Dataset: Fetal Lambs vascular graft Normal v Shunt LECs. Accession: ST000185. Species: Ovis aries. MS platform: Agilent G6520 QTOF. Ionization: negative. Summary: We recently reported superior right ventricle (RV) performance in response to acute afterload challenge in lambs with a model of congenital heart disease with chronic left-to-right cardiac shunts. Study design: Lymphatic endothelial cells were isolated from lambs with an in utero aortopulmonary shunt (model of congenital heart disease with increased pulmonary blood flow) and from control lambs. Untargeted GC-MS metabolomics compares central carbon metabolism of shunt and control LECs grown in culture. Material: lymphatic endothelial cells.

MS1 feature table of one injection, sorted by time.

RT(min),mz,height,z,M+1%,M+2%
16.48,420.009,1.3e3,-,-,-
16.51,601.928,3.9e3,-,-,-
16.51,579.939,2.5e3,-,-,-
16.51,360.983,2.5e3,-,-,-
16.51,585.953,2.3e3,-,-,-
16.51,519.936,2.2e3,-,-,-
16.51,617.900,2.1e3,-,-,-
16.51,424.033,1.8e3,-,-,-
16.51,194.878,1.5e3,-,-,-
16.51,737.851,1.4e3,-,-,-
16.51,721.872,1.3e3,-,-,-
16.53,525.946,3.1e3,-,-,-
16.53,541.921,2.4e3,-,-,-
16.53,623.912,2.1e3,-,-,-
16.53,639.888,2.1e3,-,-,-
16.53,428.058,2.0e3,-,-,-
16.53,442.978,2.0e3,-,-,-
16.53,458.951,1.7e3,-,-,-
16.53,670.095,1.5e3,-,-,-
16.53,480.936,1.2e3,-,-,-
16.53,813.069,1.2e3,-,-,-
16.54,693.117,4.1e3,-,-,-
16.54,405.994,3.5e3,-,-,-
16.54,487.990,3.0e3,-,-,-
16.54,353.026,2.8e3,-,-,-
16.54,192.996,2.5e3,-,-,-
16.54,211.001,2.4e3,-,-,-
16.54,715.099,2.1e3,-,-,-
16.54,360.987,1.9e3,-,-,-
16.54,731.069,1.8e3,-,-,-
16.54,427.975,1.8e3,-,-,-
16.54,421.972,1.5e3,-,-,-
16.56,202.978,2.5e3,-,-,-
16.56,345.008,2.2e3,-,-,-
16.56,390.017,2.1e3,-,-,-
16.56,284.976,1.6e3,-,-,-
16.56,143.013,1.3e3,-,-,-
16.58,310.875,1.6e3,-,-,-
16.58,342.825,1.5e3,-,-,-
16.59,606.001,1.5e3,-,-,-
16.63,188.938,3.2e3,-,-,-
16.63,370.815,1.6e3,-,-,-
16.63,326.852,1.4e3,-,-,-
16.63,294.894,1.3e3,-,-,-
16.64,278.850,2.1e3,-,-,-
16.64,262.872,2.1e3,-,-,-
16.64,179.012,2.1e3,-,-,-
16.64,400.792,1.9e3,-,-,-
16.64,398.809,1.6e3,-,-,-
16.64,272.855,1.5e3,-,-,-
16.66,240.889,2.9e3,-,-,-
16.66,154.941,1.9e3,-,-,-
16.66,294.834,1.5e3,-,-,-
16.66,200.950,1.3e3,-,-,-
16.68,298.849,2.6e3,-,-,-
16.68,260.887,2.5e3,-,-,-
16.68,338.838,1.9e3,-,-,-
16.68,516.772,1.7e3,-,-,-
16.68,378.810,1.6e3,-,-,-
16.68,384.810,1.6e3,-,-,-
16.69,396.827,2.8e3,-,-,-
16.69,158.941,2.3e3,-,-,-
16.69,242.883,2.0e3,-,-,-
16.69,418.804,1.9e3,-,-,-
16.69,370.809,1.6e3,-,-,-
16.69,576.723,1.4e3,-,-,-
16.69,224.915,1.4e3,-,-,-
16.71,256.880,2.9e3,-,-,-
16.71,532.753,2.6e3,-,-,-
16.71,212.881,1.6e3,-,-,-
16.71,478.823,1.5e3,-,-,-
16.71,340.856,1.5e3,-,-,-
16.73,354.832,2.3e3,-,-,-
16.73,296.853,1.6e3,-,-,-
16.73,362.829,1.6e3,-,-,-
16.73,272.858,1.5e3,-,-,-
16.74,252.903,2.2e3,-,-,-
16.74,190.892,1.5e3,-,-,-
16.74,514.758,1.3e3,-,-,-
16.76,414.804,2.4e3,-,-,-
16.76,434.783,2.2e3,-,-,-
16.76,416.794,1.9e3,-,-,-
16.76,218.923,1.7e3,-,-,-
16.76,432.776,1.3e3,-,-,-
16.78,292.842,3.0e3,-,-,-
16.78,192.992,2.8e3,-,-,-
16.78,314.834,2.7e3,-,-,-
16.78,354.839,2.5e3,-,-,-
16.78,358.864,1.9e3,-,-,-
16.78,278.853,1.6e3,-,-,-
16.78,192.886,1.3e3,-,-,-
16.78,218.927,1.3e3,-,-,-
16.79,258.860,3.3e3,-,-,-
16.79,298.856,2.4e3,-,-,-
16.79,378.816,1.7e3,-,-,-
16.79,428.776,1.3e3,-,-,-
16.81,412.810,3.9e3,-,-,-
16.81,548.728,2.1e3,-,-,-
16.81,516.781,2.0e3,-,-,-
16.81,554.739,1.8e3,-,-,-
16.81,410.816,1.7e3,-,-,-
16.83,276.868,4.4e3,-,-,-
16.84,494.798,3.2e3,-,-,-
16.84,370.817,2.0e3,-,-,-
16.84,394.809,1.5e3,-,-,-
16.84,332.858,1.3e3,-,-,-
16.86,554.818,1.8e3,-,-,-
16.86,474.809,1.6e3,-,-,-
16.86,180.927,1.3e3,-,-,-
16.86,238.893,1.3e3,-,-,-
16.88,274.835,2.2e3,-,-,-
16.88,614.752,2.1e3,-,-,-
16.88,552.729,1.3e3,-,-,-
16.89,510.772,3.4e3,-,-,-
16.89,652.719,1.8e3,-,-,-
16.91,576.787,1.7e3,-,-,-
16.93,412.808,3.6e3,-,-,-
16.93,630.727,3.2e3,-,-,-
16.94,356.839,3.1e3,-,-,-
16.94,158.937,1.9e3,-,-,-
16.94,272.860,1.6e3,-,-,-
16.96,630.731,3.2e3,-,-,-
16.96,256.887,2.7e3,-,-,-
16.96,192.993,2.5e3,-,-,-
16.96,416.799,2.1e3,-,-,-
16.96,512.765,1.4e3,-,-,-
16.98,456.842,4.1e3,-,-,-
16.98,374.839,3.6e3,-,-,-
16.98,258.864,3.0e3,-,-,-
16.98,372.813,3.0e3,-,-,-
16.98,354.845,2.8e3,-,-,-
16.98,526.747,2.4e3,-,-,-
16.98,514.768,1.6e3,-,-,-
16.98,398.815,1.4e3,-,-,-
16.99,646.706,2.8e3,-,-,-
16.99,662.683,1.6e3,-,-,-
16.99,750.678,1.3e3,-,-,-
17.01,474.809,2.2e3,-,-,-
17.03,668.752,3.1e3,-,-,-
17.03,214.935,2.5e3,-,-,-
17.04,390.813,2.7e3,-,-,-
17.04,158.933,1.8e3,-,-,-
17.04,766.663,1.4e3,-,-,-
17.04,746.666,1.3e3,-,-,-
17.04,156.989,1.2e3,-,-,-
17.06,178.973,4.4e3,-,-,-
17.06,414.818,1.8e3,-,-,-
17.06,358.862,1.6e3,-,-,-
17.06,530.745,1.4e3,-,-,-
17.08,640.707,1.4e3,-,-,-
17.09,179.010,2.6e3,-,-,-
17.09,712.723,1.6e3,-,-,-
17.13,410.817,1.5e3,-,-,-
17.13,218.928,1.4e3,-,-,-
17.13,207.062,1.3e3,-,-,-
17.14,194.879,1.6e3,-,-,-
17.14,476.810,1.5e3,-,-,-
17.14,650.704,1.4e3,-,-,-
17.16,318.876,3.4e3,-,-,-
17.16,196.921,2.4e3,-,-,-
17.16,708.708,2.2e3,-,-,-
17.16,492.782,2.1e3,-,-,-
17.16,436.835,2.0e3,-,-,-
17.18,690.748,2.9e3,-,-,-
17.18,354.849,2.7e3,-,-,-
17.18,670.728,1.6e3,-,-,-
17.19,276.943,1.4e3,-,-,-
17.19,864.641,1.3e3,-,-,-
17.19,652.751,1.3e3,-,-,-
17.23,252.904,2.5e3,-,-,-
17.24,216.998,4.4e3,-,-,-
17.24,744.685,3.3e3,-,-,-
17.24,728.707,3.2e3,-,-,-
17.24,826.681,1.5e3,-,-,-
17.24,612.739,1.4e3,-,-,-
17.24,730.687,1.3e3,-,-,-
17.26,554.816,2.6e3,-,-,-
17.26,748.678,1.3e3,-,-,-
17.28,532.835,2.9e3,-,-,-
17.28,514.772,1.4e3,-,-,-
17.28,924.649,1.3e3,-,-,-
17.28,730.693,1.3e3,-,-,-
17.29,372.821,2.7e3,-,-,-
17.29,610.735,2.3e3,-,-,-
17.31,374.840,2.7e3,-,-,-
17.31,628.730,1.6e3,-,-,-
17.31,828.652,1.5e3,-,-,-
17.33,454.819,1.9e3,-,-,-
17.34,263.033,2.6e3,-,-,-
17.34,628.722,1.2e3,-,-,-
17.36,414.829,2.6e3,-,-,-
17.36,171.138,1.5e3,-,-,-
17.36,880.621,1.4e3,-,-,-
17.36,594.752,1.3e3,-,-,-
17.38,263.035,2.7e3,-,-,-
17.38,192.996,2.5e3,-,-,-
17.39,350.825,3.2e3,-,-,-
17.39,252.848,2.9e3,-,-,-
17.39,692.717,1.8e3,-,-,-
17.39,394.825,1.5e3,-,-,-
